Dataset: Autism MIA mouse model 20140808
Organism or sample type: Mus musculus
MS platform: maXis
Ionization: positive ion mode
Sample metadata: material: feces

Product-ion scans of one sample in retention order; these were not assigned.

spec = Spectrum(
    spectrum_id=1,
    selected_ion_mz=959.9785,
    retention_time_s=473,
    peaks=[(136.064,73.3),(176.075,64.3),(177.834,10.7),(284.079,78.6),(583.211,35.7),(605.363,69.7),(649.019,73.3),(714.453,32.1),(714.756,19.6),(715.553,37.5),(716.995,64.3),(736.432,64.3),(774.284,57.1),(801.560,35.7),(820.747,42.9),(825.790,60.7),(843.957,37.5),(867.585,100.0),(881.385,41.1)]
)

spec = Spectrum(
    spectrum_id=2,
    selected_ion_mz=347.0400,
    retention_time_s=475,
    peaks=[(123.052,46.4),(134.065,43.6),(136.050,48.2),(147.075,40.9),(165.078,46.4),(183.012,60.9),(186.904,41.8),(198.003,100.0),(200.017,50.0),(215.091,41.8),(220.954,40.0),(233.141,44.6),(234.102,42.7),(245.139,50.9),(248.995,50.0),(250.912,44.6),(251.014,47.3),(260.933,50.9),(274.047,42.7),(276.955,40.0),(287.120,41.8),(300.900,44.6),(301.007,40.0),(315.042,43.6),(325.959,45.5),(326.006,46.4),(326.854,40.9),(329.050,47.3)]
)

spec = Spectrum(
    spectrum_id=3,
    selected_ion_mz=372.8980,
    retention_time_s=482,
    peaks=[(132.109,41.7),(147.039,37.5),(155.084,36.1),(186.931,40.3),(194.058,36.8),(194.912,37.5),(197.055,37.5),(201.095,40.3),(238.024,35.4),(244.063,47.2),(248.971,34.7),(254.901,38.2),(273.998,43.8),(293.019,38.2),(294.932,43.1),(295.916,36.1),(296.104,43.8),(306.938,34.7),(308.107,36.8),(308.941,39.6),(323.083,47.2),(335.866,35.4),(341.825,39.6),(354.889,100.0),(355.885,56.2),(355.953,41.7),(355.994,36.8),(372.897,35.4)]
)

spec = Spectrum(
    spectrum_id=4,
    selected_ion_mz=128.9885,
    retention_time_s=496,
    peaks=[(64.835,70.5),(67.711,36.1),(77.823,27.9),(90.159,29.5),(106.496,83.6),(115.500,100.0),(115.997,41.0),(116.933,83.6)]
)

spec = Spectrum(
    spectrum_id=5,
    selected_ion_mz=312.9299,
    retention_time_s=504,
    peaks=[(171.035,21.1),(181.968,23.4),(182.078,21.6),(184.944,30.4),(191.017,24.2),(196.021,21.6),(201.034,20.7),(211.045,22.5),(218.043,23.8),(224.939,20.7),(249.046,26.0),(250.945,21.6),(258.903,59.0),(259.889,30.8),(260.002,25.6),(261.917,24.2),(264.055,22.0),(267.006,20.7),(269.939,22.9),(276.909,100.0),(279.911,22.9),(290.899,22.5),(292.074,22.5),(292.903,25.6),(294.917,62.1),(308.169,20.7),(308.906,24.7),(312.926,62.1)]
)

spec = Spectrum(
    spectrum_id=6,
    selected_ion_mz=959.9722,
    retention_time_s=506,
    peaks=[(138.876,16.6),(211.060,28.8),(293.741,4.3),(296.152,21.6),(317.124,16.6),(449.167,38.8),(703.309,32.4),(704.416,7.9),(709.518,4.3),(714.894,39.6),(764.494,20.1),(766.150,18.7),(786.276,30.2),(841.711,13.0),(848.104,30.9),(858.250,25.9),(865.805,20.1),(869.900,36.0),(874.451,31.7),(882.560,18.7),(888.649,24.5),(943.983,18.0),(957.994,15.8),(959.964,100.0)]
)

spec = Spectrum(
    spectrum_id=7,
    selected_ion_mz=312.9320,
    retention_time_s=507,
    peaks=[(130.087,20.3),(142.931,21.7),(166.062,26.4),(200.943,21.2),(208.046,21.2),(227.052,30.7),(236.059,22.2),(238.012,25.0),(246.951,21.7),(252.074,30.7),(252.912,21.2),(253.022,24.5),(253.895,24.1),(258.734,21.2),(258.890,53.8),(266.984,27.4),(269.925,24.5),(276.907,100.0),(291.893,27.8),(294.920,47.2),(295.913,21.7),(297.061,27.8),(297.821,27.8),(301.866,23.1),(305.877,30.2),(311.080,25.0),(311.115,24.1),(312.935,37.7)]
)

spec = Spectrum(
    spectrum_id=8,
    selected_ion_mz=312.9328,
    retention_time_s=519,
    peaks=[(116.934,38.2),(171.019,38.2),(172.045,36.7),(174.855,33.1),(214.948,41.2),(235.155,34.5),(237.050,39.7),(247.048,36.0),(251.052,41.9),(254.913,35.3),(256.853,37.5),(258.900,58.1),(258.942,55.9),(259.893,34.5),(260.908,43.4),(261.289,42.7),(262.071,37.5),(269.955,45.6),(274.963,41.9),(276.910,100.0),(277.930,38.2),(285.001,33.8),(285.034,40.4),(287.918,36.0),(294.918,91.1),(301.887,33.8),(308.902,45.6),(311.114,41.9)]
)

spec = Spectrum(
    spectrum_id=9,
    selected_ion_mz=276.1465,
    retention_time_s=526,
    peaks=[(99.043,24.4),(134.944,46.3),(135.120,28.9),(142.015,25.9),(158.015,25.9),(158.898,24.4),(162.935,22.4),(170.961,26.9),(180.947,39.8),(181.938,22.4),(189.068,24.4),(193.964,32.3),(194.909,22.4),(194.956,25.9),(198.879,25.9),(198.925,43.3),(206.051,31.8),(209.048,22.4),(216.946,27.4),(230.935,34.8),(234.952,100.0),(235.986,22.4),(236.949,22.4),(237.935,26.4),(248.008,31.8),(257.962,25.4),(269.919,33.3),(272.952,25.4)]
)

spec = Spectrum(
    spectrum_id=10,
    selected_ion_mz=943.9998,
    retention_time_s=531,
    peaks=[(107.140,9.3),(217.073,31.1),(285.089,27.1),(312.043,27.8),(494.445,17.2),(511.974,33.8),(567.975,23.8),(626.100,11.3),(711.120,31.1),(754.434,19.2),(800.964,30.5),(802.749,32.4),(809.750,25.2),(818.710,29.2),(821.175,17.2),(841.533,26.5),(850.521,9.3),(855.661,24.5),(857.849,31.1),(860.886,15.2),(863.286,30.5),(867.703,22.5),(908.570,16.6),(911.600,37.1),(914.736,22.5),(926.913,14.6),(929.645,14.6),(943.999,100.0)]
)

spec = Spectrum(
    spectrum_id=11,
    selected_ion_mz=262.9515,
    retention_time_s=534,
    peaks=[(124.977,43.8),(134.946,40.5),(136.076,43.0),(143.950,50.4),(150.132,48.8),(151.006,39.7),(158.025,42.1),(164.025,41.3),(166.076,69.4),(182.781,47.9),(184.074,43.0),(186.070,41.3),(198.936,46.3),(199.099,42.1),(202.064,50.4),(203.911,41.3),(216.919,49.6),(217.050,40.5),(218.936,43.0),(218.961,52.1),(221.926,40.5),(223.941,43.8),(226.002,39.7),(229.917,39.7),(239.937,46.3),(244.941,100.0),(260.967,42.1),(261.147,59.5)]
)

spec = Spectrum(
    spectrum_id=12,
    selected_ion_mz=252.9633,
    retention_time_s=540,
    peaks=[(113.060,6.5),(116.153,6.3),(122.097,7.8),(142.031,6.3),(165.981,8.3),(168.019,8.8),(174.986,6.6),(182.940,8.3),(183.910,7.2),(183.931,7.6),(192.093,7.5),(193.086,8.3),(198.019,6.9),(198.932,20.1),(216.939,20.4),(216.988,9.2),(218.941,11.7),(220.942,8.5),(221.928,8.3),(222.010,7.3),(229.930,6.6),(233.084,12.5),(234.948,100.0),(235.950,9.6),(236.897,7.8),(236.942,22.6),(239.932,6.9),(252.965,20.3)]
)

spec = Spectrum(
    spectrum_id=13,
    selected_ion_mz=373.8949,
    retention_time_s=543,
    peaks=[(123.050,41.5),(132.068,38.8),(190.998,31.3),(196.863,36.7),(234.994,32.0),(247.020,40.1),(274.815,38.1),(276.989,35.4),(280.857,40.1),(302.965,42.2),(304.876,35.4),(310.930,32.6),(313.034,33.3),(317.015,32.0),(317.139,32.6),(318.898,34.7),(320.060,31.3),(329.015,39.5),(332.892,40.8),(336.871,54.4),(339.902,32.0),(346.888,38.8),(348.390,33.3),(351.387,31.3),(354.887,100.0),(355.897,78.2),(361.399,42.2),(373.894,50.3)]
)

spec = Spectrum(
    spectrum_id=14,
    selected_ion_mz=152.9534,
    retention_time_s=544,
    peaks=[(52.897,59.5),(76.087,71.4),(103.985,65.5),(110.973,14.3),(116.932,100.0),(121.064,40.5),(122.018,42.8),(124.963,64.3),(128.981,54.8),(130.989,46.4),(131.055,44.0),(134.942,75.0),(136.045,58.3),(136.968,51.2),(138.022,36.9),(140.062,63.1),(142.950,16.7),(151.089,51.2),(152.957,48.8)]
)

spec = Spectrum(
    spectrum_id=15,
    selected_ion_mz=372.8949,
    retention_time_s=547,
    peaks=[(170.072,13.2),(186.937,18.0),(193.015,18.9),(212.927,14.7),(221.963,13.2),(242.054,16.2),(250.800,15.3),(276.033,13.2),(280.931,18.9),(303.143,13.2),(314.965,14.1),(318.860,14.1),(318.875,20.4),(318.972,16.5),(321.866,18.0),(322.873,12.9),(322.976,15.0),(331.912,13.8),(331.997,16.2),(337.869,16.5),(345.264,19.2),(347.103,15.0),(354.887,100.0),(354.975,13.5),(355.005,17.1),(356.878,20.7),(359.417,17.4),(368.189,18.3)]
)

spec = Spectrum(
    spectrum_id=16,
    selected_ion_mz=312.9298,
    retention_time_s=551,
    peaks=[(114.022,27.5),(119.038,29.8),(120.049,32.2),(130.089,29.2),(136.066,29.8),(169.010,29.8),(174.897,28.1),(195.076,28.7),(196.110,32.7),(219.034,30.4),(224.060,27.5),(248.002,32.2),(248.960,31.0),(249.935,29.2),(253.004,47.4),(255.012,34.5),(258.900,88.9),(266.088,30.4),(276.910,60.3),(278.715,28.7),(278.931,28.1),(279.011,31.0),(280.911,29.2),(289.940,31.6),(294.919,40.4),(295.075,39.8),(296.937,32.2),(312.929,100.0)]
)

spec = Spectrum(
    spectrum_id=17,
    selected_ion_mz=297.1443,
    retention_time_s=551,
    peaks=[(115.044,37.7),(126.091,38.5),(130.989,37.7),(152.056,41.0),(152.952,45.9),(155.979,41.0),(162.072,40.2),(163.956,45.1),(169.121,40.2),(192.108,46.7),(193.100,40.2),(194.113,36.9),(207.175,37.7),(208.040,48.4),(210.110,36.9),(218.026,39.4),(218.135,51.7),(231.130,38.5),(242.965,45.1),(253.008,43.4),(257.243,41.8),(259.893,40.2),(264.071,45.1),(267.130,45.9),(275.759,37.7),(277.152,53.3),(277.952,44.3),(297.148,100.0)]
)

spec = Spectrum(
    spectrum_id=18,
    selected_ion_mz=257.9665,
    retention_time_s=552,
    peaks=[(133.978,43.3),(134.986,40.8),(144.113,40.8),(147.984,55.8),(163.986,45.8),(164.961,40.0),(167.105,40.8),(170.965,40.8),(180.039,45.0),(181.049,38.3),(183.082,42.5),(183.912,39.2),(194.904,54.2),(207.994,45.0),(210.909,38.3),(216.098,40.0),(216.929,64.2),(221.925,41.7),(230.043,56.7),(230.927,53.3),(234.952,100.0),(236.957,66.7),(238.065,44.2),(238.943,40.0),(242.094,40.8),(250.945,55.0),(252.933,42.5),(256.125,76.7)]
)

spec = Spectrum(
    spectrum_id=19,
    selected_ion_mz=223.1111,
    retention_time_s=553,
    peaks=[(50.074,27.4),(126.102,26.8),(128.983,22.6),(132.077,26.3),(134.941,41.1),(138.066,23.7),(141.951,23.7),(143.024,23.7),(148.948,23.2),(162.080,29.5),(163.008,20.5),(166.050,26.8),(166.971,27.4),(169.903,24.7),(174.005,27.9),(174.987,24.2),(176.085,23.7),(177.074,23.2),(180.943,42.6),(184.966,100.0),(191.050,26.3),(196.989,21.6),(198.958,27.4),(199.082,31.6),(202.115,26.8),(205.097,27.9),(207.983,27.4),(213.089,22.1)]
)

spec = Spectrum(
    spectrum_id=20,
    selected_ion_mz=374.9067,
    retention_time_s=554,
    peaks=[(115.035,20.7),(121.040,21.2),(151.989,28.1),(175.002,30.0),(195.040,23.0),(241.133,20.3),(260.978,24.0),(269.965,23.5),(281.985,21.7),(285.176,20.7),(286.184,22.1),(304.047,23.5),(310.947,25.8),(318.865,33.2),(320.070,26.3),(320.896,20.3),(321.869,21.2),(336.864,29.0),(342.068,20.7),(343.931,22.6),(354.887,100.0),(356.892,76.5),(361.130,21.7),(365.124,29.5),(365.838,22.6),(372.386,22.1),(372.896,22.1),(373.092,22.1)]
)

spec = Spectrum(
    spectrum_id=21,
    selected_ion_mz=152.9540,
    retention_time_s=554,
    peaks=[(103.067,52.1),(106.066,43.6),(108.088,39.3),(110.973,76.9),(113.009,37.6),(116.931,100.0),(117.930,23.1),(126.082,57.3),(127.122,30.8),(128.020,10.3),(128.982,29.1),(129.962,34.2),(131.003,44.4),(134.944,65.8),(135.942,25.6),(147.976,23.9),(151.008,39.3),(151.037,31.6)]
)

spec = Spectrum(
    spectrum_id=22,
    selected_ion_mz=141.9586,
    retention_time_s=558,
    peaks=[(97.993,28.0),(100.138,22.0),(102.016,30.7),(106.963,39.3),(110.011,24.7),(112.033,8.0),(115.969,30.7),(121.996,35.3),(122.022,34.7),(124.973,36.0),(125.965,22.7),(133.978,100.0),(134.943,48.7),(134.981,64.0),(140.034,27.3),(140.087,44.7)]
)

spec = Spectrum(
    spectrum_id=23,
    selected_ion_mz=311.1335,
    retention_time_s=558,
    peaks=[(54.921,41.1),(97.066,34.0),(136.002,54.6),(150.071,33.3),(166.063,39.7),(179.026,33.3),(180.105,34.7),(190.990,46.8),(225.055,41.8),(229.028,36.9),(230.930,39.0),(233.941,43.3),(240.940,46.8),(250.089,36.9),(254.936,33.3),(255.056,41.8),(258.899,40.4),(260.050,41.8),(266.010,49.6),(276.908,81.5),(283.903,35.4),(286.920,31.9),(293.111,31.9),(293.898,39.0),(294.212,36.9),(294.920,100.0),(306.013,33.3),(308.899,81.5)]
)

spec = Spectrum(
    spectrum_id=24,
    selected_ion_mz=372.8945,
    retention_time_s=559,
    peaks=[(72.877,49.1),(116.930,40.4),(159.131,40.4),(173.051,46.5),(180.944,43.0),(198.951,42.1),(223.037,38.6),(233.062,41.2),(252.011,38.6),(257.067,43.0),(285.999,47.4),(286.948,59.7),(295.038,40.4),(297.996,43.0),(307.203,40.4),(322.390,73.7),(323.952,54.4),(326.919,41.2),(331.392,48.2),(333.883,38.6),(336.782,61.4),(336.871,60.5),(337.402,40.4),(354.883,100.0),(355.917,41.2),(362.370,49.1),(367.117,44.7),(368.876,43.0)]
)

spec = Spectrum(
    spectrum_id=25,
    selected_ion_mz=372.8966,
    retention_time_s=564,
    peaks=[(125.043,58.8),(152.945,43.7),(180.090,47.1),(181.073,47.1),(194.033,42.8),(240.014,44.5),(252.011,41.2),(261.981,40.3),(271.024,40.3),(275.109,42.8),(280.035,47.1),(290.903,45.4),(290.954,41.2),(298.955,49.6),(299.092,46.2),(299.137,40.3),(309.686,55.5),(314.097,52.1),(318.088,52.9),(336.875,75.6),(337.118,43.7),(343.884,46.2),(345.116,48.7),(354.884,100.0),(355.874,52.1),(357.001,51.3),(368.200,50.4),(371.168,42.0)]
)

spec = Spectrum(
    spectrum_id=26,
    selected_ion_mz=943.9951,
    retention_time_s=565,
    peaks=[(135.007,19.4),(299.061,16.6),(341.046,20.7),(348.070,12.0),(413.038,12.4),(429.167,11.5),(451.078,18.4),(484.196,19.4),(518.993,16.1),(553.786,14.3),(634.631,18.4),(708.544,17.1),(710.053,11.1),(788.212,14.7),(803.227,28.1),(819.067,18.0),(849.772,9.2),(854.526,14.7),(855.131,12.4),(868.609,15.2),(882.619,10.1),(882.808,14.7),(888.228,16.1),(900.585,8.8),(910.908,12.4),(926.784,15.2),(941.839,10.6),(943.989,100.0)]
)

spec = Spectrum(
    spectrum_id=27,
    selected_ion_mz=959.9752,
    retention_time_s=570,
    peaks=[(50.925,10.7),(108.084,10.7),(388.218,73.2),(532.319,10.7),(558.282,26.8),(737.171,10.7),(768.728,100.0),(768.927,25.0),(773.610,75.0),(786.795,32.1),(787.174,66.1),(796.743,75.0),(848.469,94.6),(868.821,10.7),(944.001,44.6),(944.142,51.8),(949.783,14.3),(958.007,41.1),(958.123,16.1)]
)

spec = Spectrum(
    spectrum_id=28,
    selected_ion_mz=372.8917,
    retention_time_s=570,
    peaks=[(134.951,41.1),(139.005,42.0),(152.952,39.3),(177.055,39.3),(180.939,42.0),(222.079,45.5),(239.002,48.2),(263.090,44.7),(269.067,40.2),(276.995,52.7),(285.089,40.2),(318.867,100.0),(318.968,43.8),(321.901,40.2),(329.888,57.1),(335.921,45.5),(336.872,69.6),(337.861,40.2),(339.147,47.3),(339.950,41.1),(346.037,49.1),(350.058,51.8),(350.106,43.8),(351.969,41.1),(354.882,99.1),(355.874,43.8),(355.898,40.2),(358.147,40.2)]
)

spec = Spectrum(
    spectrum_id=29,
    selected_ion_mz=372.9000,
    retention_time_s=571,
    peaks=[(107.051,45.7),(134.935,44.8),(166.066,40.5),(185.008,44.0),(206.032,44.0),(273.110,44.8),(293.060,54.3),(295.079,39.6),(308.009,59.5),(309.879,44.8),(314.319,49.1),(315.194,48.3),(318.871,59.5),(318.904,39.6),(319.886,39.6),(322.105,39.6),(333.045,54.3),(334.680,53.5),(336.319,44.0),(337.870,62.9),(344.883,42.2),(346.395,47.4),(346.906,42.2),(348.033,40.5),(354.880,100.0),(355.865,60.4),(356.874,90.5),(360.964,45.7)]
)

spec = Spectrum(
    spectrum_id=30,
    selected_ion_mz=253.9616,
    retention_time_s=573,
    peaks=[(104.060,7.6),(106.072,9.9),(115.135,9.6),(130.083,7.0),(135.944,6.8),(140.075,6.8),(154.026,8.4),(155.974,7.2),(156.975,6.8),(159.006,8.8),(167.028,7.0),(167.123,9.1),(168.925,7.3),(180.090,7.6),(185.897,8.8),(190.976,7.6),(195.885,6.9),(198.076,6.9),(198.894,6.9),(198.926,43.0),(199.928,7.3),(209.113,7.7),(216.937,31.1),(229.977,7.6),(234.949,100.0),(235.951,13.2),(240.920,7.2),(246.052,9.0)]
)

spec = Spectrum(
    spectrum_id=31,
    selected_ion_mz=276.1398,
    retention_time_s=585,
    peaks=[(110.074,34.3),(118.962,33.6),(125.117,32.9),(134.952,39.2),(146.074,35.0),(155.000,32.2),(184.965,39.2),(187.026,33.6),(197.080,32.2),(198.930,37.1),(207.862,43.4),(211.256,30.8),(213.888,40.6),(214.915,34.3),(215.085,62.9),(215.929,31.5),(216.939,70.6),(222.971,36.4),(223.084,40.6),(226.106,34.3),(230.897,30.8),(234.948,100.0),(257.963,32.9),(257.987,36.4),(258.130,32.9),(260.073,39.2),(260.953,35.0),(269.899,33.6)]
)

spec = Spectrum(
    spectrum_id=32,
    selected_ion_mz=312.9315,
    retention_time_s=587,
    peaks=[(126.059,26.0),(131.080,22.4),(169.064,25.0),(178.075,26.0),(181.089,25.0),(185.133,22.4),(230.055,25.5),(237.087,32.2),(251.061,23.0),(255.053,23.0),(257.884,24.5),(258.898,38.8),(259.048,27.5),(265.060,27.5),(269.913,26.5),(270.020,25.0),(276.905,100.0),(278.101,25.0),(282.974,23.0),(283.904,25.5),(283.988,30.1),(288.925,23.0),(291.897,37.3),(292.050,24.0),(294.886,43.9),(294.917,68.4),(295.096,25.0),(311.081,26.0)]
)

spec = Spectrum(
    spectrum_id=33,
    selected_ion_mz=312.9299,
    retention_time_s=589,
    peaks=[(124.051,29.8),(130.044,27.8),(138.939,24.2),(158.045,23.2),(182.043,27.3),(215.911,24.7),(217.043,24.2),(224.894,28.8),(232.068,30.3),(238.875,22.2),(253.940,29.3),(258.897,50.0),(260.923,23.2),(263.070,30.8),(263.990,29.8),(264.909,36.4),(269.025,24.2),(269.926,24.2),(273.035,23.2),(276.908,77.3),(278.905,32.8),(283.881,22.7),(294.914,100.0),(295.936,24.7),(297.104,23.7),(299.914,23.7),(304.904,27.8),(312.930,33.3)]
)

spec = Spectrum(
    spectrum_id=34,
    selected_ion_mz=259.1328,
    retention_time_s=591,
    peaks=[(124.973,53.7),(125.972,50.0),(129.003,41.7),(133.978,45.4),(139.113,45.4),(144.101,46.3),(148.080,42.6),(153.999,57.4),(172.978,51.9),(198.924,42.6),(200.076,55.6),(201.056,51.9),(201.985,46.3),(208.109,48.1),(211.034,56.5),(212.915,66.7),(213.124,42.6),(216.008,44.4),(218.861,49.1),(222.031,46.3),(224.161,50.0),(229.091,46.3),(230.025,43.5),(231.036,49.1),(234.933,100.0),(238.043,63.9),(248.946,47.2),(252.946,61.1)]
)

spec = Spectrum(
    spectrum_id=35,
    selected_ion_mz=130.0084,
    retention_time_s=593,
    peaks=[(51.072,56.2),(89.891,100.0),(97.021,34.4),(98.062,71.9),(99.974,90.6),(110.005,65.6),(111.002,45.3),(116.005,75.0),(116.932,96.9),(117.999,71.9),(118.918,56.2)]
)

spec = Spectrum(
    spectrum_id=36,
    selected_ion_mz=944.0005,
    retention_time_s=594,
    peaks=[(207.075,18.3),(290.092,21.1),(434.042,18.9),(481.164,16.7),(495.041,25.6),(495.103,20.0),(509.214,19.4),(552.121,17.2),(618.021,19.4),(640.561,24.4),(652.788,36.7),(657.373,25.0),(722.089,25.0),(722.372,20.0),(737.813,16.7),(754.144,25.6),(769.831,18.9),(772.791,25.6),(776.022,18.3),(812.071,22.8),(853.207,14.4),(854.974,14.4),(858.786,25.0),(865.963,16.7),(869.929,25.0),(881.302,20.0),(940.387,22.8),(943.999,100.0)]
)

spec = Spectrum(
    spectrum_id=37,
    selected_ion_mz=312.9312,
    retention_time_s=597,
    peaks=[(95.044,12.0),(99.043,14.5),(119.990,12.5),(137.043,14.3),(142.940,13.3),(148.158,11.5),(166.061,11.2),(177.977,11.7),(193.947,14.5),(203.040,13.0),(204.112,14.8),(244.047,11.5),(250.017,14.0),(250.048,13.3),(257.074,12.2),(258.895,38.0),(258.917,11.5),(259.893,23.7),(266.098,11.7),(269.097,11.5),(270.197,12.8),(272.914,15.1),(276.910,26.3),(277.922,25.0),(290.887,12.8),(294.917,100.0),(296.152,13.8),(301.894,15.1)]
)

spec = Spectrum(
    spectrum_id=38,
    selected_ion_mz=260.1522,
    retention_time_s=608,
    peaks=[(106.064,41.7),(109.102,40.0),(112.988,38.3),(133.976,43.3),(138.965,42.5),(162.916,46.7),(163.963,49.2),(172.969,52.5),(182.091,38.3),(184.031,42.5),(190.965,44.2),(193.947,43.3),(200.942,42.5),(201.962,43.3),(207.029,48.3),(207.934,42.5),(213.046,100.0),(216.938,60.0),(220.012,39.2),(222.049,44.2),(222.909,47.5),(234.956,56.7),(235.007,43.3),(242.144,40.8),(244.938,85.8),(245.070,51.7),(252.951,43.3),(258.114,52.5)]
)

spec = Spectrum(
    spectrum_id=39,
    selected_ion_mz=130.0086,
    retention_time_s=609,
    peaks=[(69.008,60.7),(105.091,100.0),(116.935,83.9),(125.997,83.9)]
)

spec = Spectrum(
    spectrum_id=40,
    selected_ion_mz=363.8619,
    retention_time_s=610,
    peaks=[(153.055,42.6),(159.114,46.3),(181.081,49.1),(213.049,47.2),(218.869,38.9),(246.898,79.6),(260.910,100.0),(264.902,41.7),(268.132,39.8),(279.050,48.1),(284.229,42.6),(288.972,40.7),(289.229,46.3),(300.896,45.4),(302.039,41.7),(314.685,41.7),(318.063,40.7),(318.883,54.6),(322.058,41.7),(324.865,43.5),(325.191,39.8),(325.245,40.7),(335.903,47.2),(337.004,47.2),(338.997,69.4),(344.112,41.7),(350.381,43.5),(358.064,48.1)]
)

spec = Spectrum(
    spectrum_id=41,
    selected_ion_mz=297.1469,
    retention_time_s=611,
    peaks=[(98.060,35.7),(115.915,38.6),(121.087,36.4),(123.932,34.3),(125.039,31.4),(132.043,40.0),(134.942,34.3),(144.906,32.9),(168.953,37.1),(194.909,34.3),(221.928,38.6),(227.037,43.6),(230.918,32.9),(234.032,39.3),(235.897,34.3),(243.023,38.6),(247.248,35.7),(257.262,32.2),(260.917,41.4),(262.906,45.0),(265.242,32.2),(274.934,32.9),(289.162,45.0),(290.896,40.0),(293.898,37.1),(294.909,45.0),(295.120,33.6),(297.149,100.0)]
)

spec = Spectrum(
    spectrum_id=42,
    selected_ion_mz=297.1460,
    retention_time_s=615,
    peaks=[(94.865,23.0),(112.054,23.0),(131.080,24.1),(148.083,33.9),(176.923,45.4),(186.920,25.3),(190.026,27.0),(192.103,29.3),(193.053,26.4),(202.106,39.1),(212.924,36.8),(212.944,23.0),(216.955,26.4),(234.947,51.2),(236.918,27.0),(242.091,23.0),(247.035,29.9),(249.033,33.3),(251.017,31.6),(253.018,23.6),(254.996,25.3),(256.952,27.0),(260.990,29.9),(262.938,23.6),(278.103,25.9),(287.696,25.9),(287.925,26.4),(297.146,100.0)]
)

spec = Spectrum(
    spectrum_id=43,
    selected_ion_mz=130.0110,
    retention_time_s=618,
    peaks=[(110.005,81.1),(111.082,74.1),(116.930,98.3),(116.986,100.0),(118.919,68.9),(119.010,87.9),(120.940,77.6)]
)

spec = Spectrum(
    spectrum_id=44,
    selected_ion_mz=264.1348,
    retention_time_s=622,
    peaks=[(123.870,30.6),(131.048,21.8),(136.069,22.3),(141.054,27.0),(173.064,29.5),(182.935,21.8),(190.024,30.1),(192.047,24.9),(193.953,29.0),(194.901,21.8),(209.091,25.9),(210.044,25.4),(212.968,25.4),(216.122,24.9),(216.941,21.8),(216.956,24.4),(218.096,31.1),(218.958,29.0),(220.027,25.9),(226.927,21.8),(227.901,28.0),(229.043,25.9),(234.072,27.0),(234.942,27.0),(235.949,24.9),(244.940,100.0),(246.926,23.8),(264.137,21.8)]
)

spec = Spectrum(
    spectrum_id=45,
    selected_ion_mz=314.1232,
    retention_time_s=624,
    peaks=[(89.870,31.7),(101.949,25.0),(124.075,25.6),(178.136,29.4),(182.078,25.0),(195.079,32.2),(225.942,25.0),(226.926,27.2),(231.060,26.1),(250.942,24.4),(258.901,34.4),(259.897,27.8),(261.897,30.6),(262.889,25.6),(263.231,27.8),(269.047,27.2),(270.007,26.7),(274.912,26.1),(276.909,100.0),(282.001,28.9),(283.995,29.4),(284.072,31.7),(294.918,81.7),(295.198,26.7),(297.903,25.0),(300.909,30.0),(303.080,29.4),(305.901,28.9)]
)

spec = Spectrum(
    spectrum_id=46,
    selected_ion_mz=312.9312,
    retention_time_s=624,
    peaks=[(91.045,54.7),(116.088,45.3),(131.173,41.0),(170.822,50.4),(184.082,44.4),(185.073,41.0),(204.050,48.7),(211.782,40.2),(223.985,41.0),(225.058,56.4),(237.929,52.1),(242.890,40.2),(269.933,47.0),(273.051,42.7),(275.871,45.3),(276.909,100.0),(277.894,44.4),(278.906,76.9),(290.902,47.9),(293.734,38.5),(293.895,52.1),(294.916,94.9),(300.900,40.2),(304.897,43.6),(310.099,41.9),(311.088,62.4),(311.140,49.6),(312.928,83.7)]
)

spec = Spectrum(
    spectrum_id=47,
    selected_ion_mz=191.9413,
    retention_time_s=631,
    peaks=[(102.895,31.6),(105.071,34.2),(123.099,62.4),(126.124,31.6),(129.062,34.2),(130.966,34.2),(134.941,100.0),(136.081,36.7),(137.042,40.2),(139.003,34.2),(141.012,41.9),(144.100,38.5),(144.134,47.9),(144.987,35.9),(149.969,37.6),(152.956,57.3),(153.107,41.0),(161.054,35.9),(162.009,43.6),(164.999,36.7),(167.051,46.1),(171.040,35.9),(172.973,41.0),(173.936,41.0),(174.987,44.4),(175.055,31.6),(188.959,60.7),(191.945,40.2)]
)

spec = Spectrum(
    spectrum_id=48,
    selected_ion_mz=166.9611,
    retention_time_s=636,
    peaks=[(122.070,23.8),(123.965,41.8),(124.029,46.7),(125.967,54.9),(125.986,40.2),(133.981,100.0),(134.008,43.4),(134.975,45.1),(135.872,36.1),(142.045,38.5),(145.002,27.1),(146.031,44.3),(151.989,45.9),(155.089,29.5),(155.962,43.4),(156.994,41.8),(158.996,35.3)]
)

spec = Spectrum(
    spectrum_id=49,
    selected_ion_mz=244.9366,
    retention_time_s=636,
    peaks=[(64.883,50.0),(114.088,57.8),(124.080,33.6),(140.005,34.5),(142.995,38.8),(143.064,50.0),(156.031,39.6),(160.980,49.1),(172.056,44.0),(179.988,34.5),(185.896,44.0),(191.942,100.0),(193.966,46.6),(194.914,53.5),(196.921,37.1),(198.930,42.2),(202.029,37.1),(207.988,43.1),(209.928,51.7),(211.062,37.9),(213.005,37.1),(218.064,37.9),(221.927,39.6),(223.087,37.9),(225.108,49.1),(230.933,38.8),(239.934,78.5),(243.084,48.3)]
)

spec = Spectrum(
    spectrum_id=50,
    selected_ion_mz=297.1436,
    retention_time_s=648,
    peaks=[(114.067,34.4),(123.119,36.1),(128.086,48.4),(134.063,36.9),(138.048,34.4),(154.933,35.3),(158.933,34.4),(164.067,45.9),(191.870,35.3),(192.104,77.9),(194.906,45.1),(213.037,36.9),(220.068,35.3),(221.916,41.0),(234.953,39.4),(235.958,41.0),(236.102,41.0),(247.248,39.4),(258.910,49.2),(259.035,50.0),(260.911,47.5),(268.203,43.4),(269.896,44.3),(269.926,44.3),(276.908,43.4),(294.908,38.5),(295.123,36.9),(297.143,100.0)]
)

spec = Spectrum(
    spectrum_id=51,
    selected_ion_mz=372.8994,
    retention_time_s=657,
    peaks=[(155.039,46.8),(176.130,39.5),(204.030,39.5),(205.008,41.9),(243.091,67.7),(249.915,48.4),(253.034,51.6),(274.337,46.0),(279.948,46.0),(283.144,41.9),(289.073,46.0),(304.980,40.3),(315.921,43.6),(317.907,41.9),(318.864,78.2),(320.871,49.2),(321.376,41.9),(326.904,43.6),(329.902,41.1),(336.871,87.9),(338.049,49.2),(342.980,52.4),(343.116,49.2),(354.886,100.0),(355.880,65.3),(355.905,40.3),(356.892,70.9),(358.365,81.4)]
)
